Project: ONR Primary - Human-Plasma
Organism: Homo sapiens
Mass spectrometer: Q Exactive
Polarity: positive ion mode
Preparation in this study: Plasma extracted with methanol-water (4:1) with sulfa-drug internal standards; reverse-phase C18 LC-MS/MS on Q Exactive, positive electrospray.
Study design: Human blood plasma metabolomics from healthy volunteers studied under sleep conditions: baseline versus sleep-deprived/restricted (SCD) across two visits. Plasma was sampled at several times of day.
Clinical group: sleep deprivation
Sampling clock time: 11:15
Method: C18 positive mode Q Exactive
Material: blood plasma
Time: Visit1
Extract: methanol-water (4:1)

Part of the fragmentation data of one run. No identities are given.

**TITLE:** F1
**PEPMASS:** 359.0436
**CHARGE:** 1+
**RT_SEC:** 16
#Mass int
62.982 90
132.003 104
199.990 184
204.024 145
255.032 92
257.048 88
269.048 578
287.058 181
301.038 130
359.043 999

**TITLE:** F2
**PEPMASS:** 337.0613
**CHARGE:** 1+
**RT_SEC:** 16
#Mass int
132.003 171
138.052 78
146.019 65
175.045 90
203.076 153
204.024 280
217.056 71
233.051 65
279.056 185
337.061 999

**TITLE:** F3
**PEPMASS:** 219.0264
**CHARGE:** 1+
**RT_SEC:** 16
#Mass int
62.982 51
80.948 50
82.945 999
90.977 279
98.975 83
116.986 58
134.996 32
159.050 255
162.050 47
177.061 170

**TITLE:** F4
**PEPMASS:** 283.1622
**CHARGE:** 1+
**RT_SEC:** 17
#Mass int
74.097 23
96.922 28
140.068 525
150.077 22
166.084 999
167.087 28
283.162 107

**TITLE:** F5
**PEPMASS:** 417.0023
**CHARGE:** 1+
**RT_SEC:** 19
#Mass int
62.982 47
80.948 89
199.990 315
255.033 108
269.048 55
323.020 77
337.036 47
359.043 67
381.025 999
382.029 73

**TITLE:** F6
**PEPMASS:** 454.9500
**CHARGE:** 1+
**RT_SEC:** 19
#Mass int
80.948 421
96.922 83
162.050 33
251.023 22
376.082 21
381.025 26
396.991 999
397.994 76
418.981 270
454.947 76

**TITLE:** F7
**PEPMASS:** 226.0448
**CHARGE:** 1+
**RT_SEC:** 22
#Mass int
56.965 89
69.045 129
167.018 73
172.952 84
176.023 58
183.076 31
190.963 29
203.010 367
212.015 360
226.045 999

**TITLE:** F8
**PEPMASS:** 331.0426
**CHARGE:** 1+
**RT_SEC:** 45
#Mass int
56.965 449
164.022 127
199.075 215
225.054 563
243.065 739
261.075 138
269.044 346
287.054 999
305.064 319
331.047 596

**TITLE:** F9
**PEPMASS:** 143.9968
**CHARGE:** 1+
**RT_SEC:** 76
#Mass int
56.965 32
78.997 30
84.960 999
97.008 182
102.013 30
102.970 240
120.023 464
120.981 99
121.027 26
122.019 431

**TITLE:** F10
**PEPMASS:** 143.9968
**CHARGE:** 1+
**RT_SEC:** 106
#Mass int
84.960 999
97.008 185
102.013 44
102.970 245
120.024 539
120.981 107
122.019 499

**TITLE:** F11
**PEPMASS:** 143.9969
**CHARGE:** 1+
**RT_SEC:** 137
#Mass int
60.958 33
78.997 34
84.960 999
97.008 326
102.013 34
102.970 230
120.023 799
120.981 86
121.027 42
122.019 771

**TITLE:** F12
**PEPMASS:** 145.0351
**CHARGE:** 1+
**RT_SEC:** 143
#Mass int
84.960 118
97.008 110
102.970 37
122.019 999

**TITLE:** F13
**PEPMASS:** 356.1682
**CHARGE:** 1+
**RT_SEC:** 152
#Mass int
63.089 29
65.017 31
222.157 35
246.194 38
356.170 999

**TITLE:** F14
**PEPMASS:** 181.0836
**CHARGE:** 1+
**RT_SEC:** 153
#Mass int
56.965 999
97.991 491
98.976 52
116.002 545
116.972 719
134.012 257
139.988 117
140.068 279
140.951 141
167.122 51

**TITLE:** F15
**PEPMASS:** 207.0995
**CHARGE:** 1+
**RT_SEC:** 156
#Mass int
57.931 26
84.960 999
102.970 220
108.982 36
120.981 61
125.986 138
143.997 330
149.059 50
162.007 34
207.099 791

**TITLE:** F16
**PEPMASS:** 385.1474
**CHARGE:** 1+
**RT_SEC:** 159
#Mass int
62.904 44
102.091 61
152.975 49
220.134 455
385.146 999

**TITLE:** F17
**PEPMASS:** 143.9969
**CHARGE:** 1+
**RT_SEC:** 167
#Mass int
56.965 51
60.958 53
84.960 992
88.023 50
97.008 361
102.013 64
102.970 228
120.024 868
120.981 100
122.019 999

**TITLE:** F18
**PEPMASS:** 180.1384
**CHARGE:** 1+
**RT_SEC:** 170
#Mass int
56.965 999
97.991 402
113.964 21
116.002 405
116.972 166
134.012 256
139.988 25
140.067 55
152.023 49
180.138 640

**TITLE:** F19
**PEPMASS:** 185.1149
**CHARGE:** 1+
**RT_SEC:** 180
#Mass int
75.007 34
84.960 999
102.970 299
116.002 39
120.981 82
125.986 58
143.997 90
162.007 217
185.115 500

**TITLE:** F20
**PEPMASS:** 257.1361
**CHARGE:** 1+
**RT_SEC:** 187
#Mass int
75.065 21
99.120 28
140.068 141
257.135 999

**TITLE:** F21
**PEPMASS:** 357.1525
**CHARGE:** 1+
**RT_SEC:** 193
#Mass int
66.885 72
75.935 55
90.976 56
357.151 999

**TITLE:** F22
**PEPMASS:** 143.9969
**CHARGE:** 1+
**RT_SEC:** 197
#Mass int
60.958 97
78.997 62
79.018 124
84.960 861
88.023 106
97.008 317
102.970 221
120.024 812
120.981 97
122.019 999

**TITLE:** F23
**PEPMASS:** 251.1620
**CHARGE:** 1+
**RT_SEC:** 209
#Mass int
59.049 26
156.048 33
225.158 31
229.075 43
251.161 999

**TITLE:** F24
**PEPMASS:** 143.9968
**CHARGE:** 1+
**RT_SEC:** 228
#Mass int
56.965 53
60.958 72
79.018 212
84.960 759
88.023 122
97.007 233
102.970 174
120.023 534
120.980 79
122.019 999

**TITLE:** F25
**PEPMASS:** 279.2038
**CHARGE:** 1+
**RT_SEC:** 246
#Mass int
80.948 417
279.204 999

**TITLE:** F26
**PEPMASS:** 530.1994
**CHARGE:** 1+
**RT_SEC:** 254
#Mass int
154.932 114
172.942 490
190.953 320
195.958 311
213.969 138
240.139 65
327.163 105
345.171 63
425.130 373
443.140 999

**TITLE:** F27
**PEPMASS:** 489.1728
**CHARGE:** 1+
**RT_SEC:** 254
#Mass int
172.942 328
190.953 158
213.968 48
327.162 54
345.173 159
363.183 56
407.120 127
425.131 319
443.141 999
444.144 64

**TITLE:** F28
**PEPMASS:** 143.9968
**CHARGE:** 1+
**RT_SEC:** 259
#Mass int
60.958 92
70.013 69
79.018 339
84.960 661
88.023 257
97.007 220
102.970 214
120.023 485
121.966 153
122.019 999

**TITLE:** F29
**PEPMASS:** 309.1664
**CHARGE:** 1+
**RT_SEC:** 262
#Mass int
112.133 207
148.999 228
149.177 236
176.052 201
194.011 246
262.217 479
290.211 508
309.166 999

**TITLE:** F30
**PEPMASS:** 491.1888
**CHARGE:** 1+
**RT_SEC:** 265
#Mass int
78.028 79
168.045 80
172.943 747
190.953 412
195.959 132
213.969 126
345.419 78
426.042 79
427.144 152
445.157 999

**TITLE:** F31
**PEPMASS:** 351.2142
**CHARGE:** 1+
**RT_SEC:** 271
#Mass int
60.070 70
62.966 57
83.948 55
87.055 62
100.860 65
269.106 350
287.116 999
305.126 621
333.203 78
351.215 746

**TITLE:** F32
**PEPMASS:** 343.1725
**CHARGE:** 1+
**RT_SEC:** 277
#Mass int
56.988 36
78.032 31
117.027 46
210.142 44
238.286 56
297.167 175
343.172 999

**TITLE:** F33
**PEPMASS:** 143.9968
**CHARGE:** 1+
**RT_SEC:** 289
#Mass int
60.958 106
62.929 161
79.018 533
84.960 644
88.023 330
97.008 205
102.970 168
120.023 359
121.966 999
122.019 864

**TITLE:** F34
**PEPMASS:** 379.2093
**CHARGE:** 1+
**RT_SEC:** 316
#Mass int
56.056 56
61.023 62
63.054 58
69.952 57
297.137 365
315.147 930
333.158 999
379.208 808

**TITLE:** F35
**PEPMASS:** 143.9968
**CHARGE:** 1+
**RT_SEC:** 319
#Mass int
60.958 137
62.929 177
70.013 155
79.018 891
84.960 608
88.023 490
102.970 132
120.023 301
121.966 999
122.019 692

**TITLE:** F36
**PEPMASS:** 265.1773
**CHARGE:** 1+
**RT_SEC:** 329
#Mass int
69.070 64
82.015 70
94.129 70
95.086 77
125.059 72
167.037 72
265.177 999

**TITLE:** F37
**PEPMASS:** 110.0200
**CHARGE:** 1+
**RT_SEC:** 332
#Mass int
67.054 71
72.937 34
77.999 47
81.070 23
87.004 999
90.948 27
96.009 132

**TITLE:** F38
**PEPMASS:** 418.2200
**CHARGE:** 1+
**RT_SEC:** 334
#Mass int
119.085 999
120.089 696
121.092 184
140.037 88

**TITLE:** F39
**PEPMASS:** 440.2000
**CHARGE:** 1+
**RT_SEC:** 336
#Mass int
65.941 92
72.100 100
84.005 108
89.070 107
162.019 200
271.944 107
440.202 999

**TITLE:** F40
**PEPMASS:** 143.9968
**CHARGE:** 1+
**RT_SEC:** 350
#Mass int
62.929 177
79.018 656
84.960 442
88.023 601
97.007 111
102.970 119
103.955 133
120.023 146
121.966 999
122.019 490

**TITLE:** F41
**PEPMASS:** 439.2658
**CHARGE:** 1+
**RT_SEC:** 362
#Mass int
62.950 56
70.973 58
96.060 71
105.070 518
123.080 69
340.035 74
429.298 75
439.264 999

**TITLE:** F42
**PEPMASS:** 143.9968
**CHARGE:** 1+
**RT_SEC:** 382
#Mass int
56.965 107
60.958 131
62.929 160
70.013 107
79.018 689
84.960 228
88.023 527
103.955 94
121.966 999
122.019 249

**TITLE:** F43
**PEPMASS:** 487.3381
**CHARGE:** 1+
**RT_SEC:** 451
#Mass int
118.082 63
119.042 67
215.151 83
224.272 78
343.776 71
451.300 154
487.338 999

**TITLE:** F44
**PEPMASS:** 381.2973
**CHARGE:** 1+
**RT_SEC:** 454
#Mass int
66.920 471
95.086 536
129.048 779
143.080 731
145.043 999

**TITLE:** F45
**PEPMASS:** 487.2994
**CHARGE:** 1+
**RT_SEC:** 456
#Mass int
57.070 353
263.046 385
312.117 27
319.109 557
375.172 999
376.175 52
431.233 167
440.204 31
451.301 213
452.303 29

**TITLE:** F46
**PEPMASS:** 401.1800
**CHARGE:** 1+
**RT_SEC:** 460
#Mass int
73.054 72
178.897 71
273.942 68
311.293 310
312.295 105
343.222 999

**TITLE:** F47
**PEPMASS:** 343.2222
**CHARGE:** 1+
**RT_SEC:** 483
#Mass int
80.948 126
83.056 63
112.100 118
117.896 80
149.013 63
186.913 75
343.222 999

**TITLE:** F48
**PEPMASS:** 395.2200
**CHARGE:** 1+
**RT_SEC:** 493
#Mass int
116.972 402
131.000 301
173.011 460
174.990 662
177.005 429
187.026 283
189.006 748
313.167 284
331.178 999
349.188 584

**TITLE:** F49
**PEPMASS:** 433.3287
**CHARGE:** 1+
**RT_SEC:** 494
#Mass int
307.134 134
309.150 162
311.166 246
327.161 57
328.182 59
329.177 999
347.189 411
352.196 35
391.089 37
433.329 387

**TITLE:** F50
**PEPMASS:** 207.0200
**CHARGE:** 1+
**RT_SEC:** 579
#Mass int
115.964 999
116.972 46
133.975 363
156.991 31
165.990 56
184.002 119

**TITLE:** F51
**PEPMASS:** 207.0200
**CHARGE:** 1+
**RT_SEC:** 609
#Mass int
115.964 999
116.971 62
133.975 302
156.991 21
165.991 62
184.001 102

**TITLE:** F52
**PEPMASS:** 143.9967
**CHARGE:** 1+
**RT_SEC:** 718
#Mass int
56.965 140
62.929 177
70.013 134
79.018 995
84.960 622
88.023 637
102.970 163
120.965 275
121.966 999
122.019 291

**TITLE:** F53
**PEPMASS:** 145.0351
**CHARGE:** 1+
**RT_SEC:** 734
#Mass int
62.929 63
84.960 125
97.008 94
102.970 26
103.956 36
104.009 21
121.966 303
122.019 999
